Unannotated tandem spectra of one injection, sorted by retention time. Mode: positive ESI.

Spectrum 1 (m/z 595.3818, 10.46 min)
Dominant | 595.382
Minor | 120.047 173.078 184.887 389.859 456.851 503.239 525.284 526.290 593.409

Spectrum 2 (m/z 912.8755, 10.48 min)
Dominant | 494.562
Major | 495.569
Minor | 226.954 496.568
Trace | 220.931 233.144 362.917 526.845 624.870 895.581

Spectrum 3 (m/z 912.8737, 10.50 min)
Dominant | 494.564
Major | 495.567
Minor | 226.954 496.569
Trace | 265.959 289.198 294.942 362.926 509.579 869.606

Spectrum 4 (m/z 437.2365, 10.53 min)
Dominant | 437.233
Minor | 149.024
Trace | 184.886 214.256 302.175 320.857 325.846 391.967 406.212 422.436

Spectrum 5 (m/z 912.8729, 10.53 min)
Dominant | 494.565
Major | 495.566
Minor | 226.954 496.570
Trace | 203.063 260.152 423.922 480.554 497.571 516.281

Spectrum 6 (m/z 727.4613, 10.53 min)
Dominant | 727.458
Minor | 205.156 226.950 252.873 253.885 320.860 360.224 592.797 723.463 725.411

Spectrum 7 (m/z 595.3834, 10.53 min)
Dominant | 595.379
Minor | 158.962 226.952 525.286 593.100
Trace | 215.097 271.325 320.861 350.209 483.749

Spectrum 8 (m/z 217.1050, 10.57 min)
Dominant | 217.105
Trace | 215.082 215.131 215.152

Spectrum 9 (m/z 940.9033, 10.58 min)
Dominant | 522.595
Major | 523.594
Minor | 226.954 441.291 524.593
Trace | 128.957 220.168 243.945 360.927 925.875

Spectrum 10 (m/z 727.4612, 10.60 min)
Dominant | 727.461
Minor | 226.949 243.952 252.874 524.831 685.441
Trace | 362.928 507.099 592.809 618.400

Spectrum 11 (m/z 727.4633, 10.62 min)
Dominant | 727.459
Minor | 206.075 243.131 288.864 317.168 421.872 441.298 507.797 592.808 685.429

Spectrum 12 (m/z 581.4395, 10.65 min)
Dominant | 581.436
Trace | 158.961 184.889 226.951 308.885 362.919 501.315 578.444 578.617 579.342

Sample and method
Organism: Cyanobacteria
Acquired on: maXis
Preparation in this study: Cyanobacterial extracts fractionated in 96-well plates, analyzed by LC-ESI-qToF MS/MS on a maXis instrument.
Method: LC-ESI-qToF MS/MS, maXis
Dataset: Cyanobacteria
Repository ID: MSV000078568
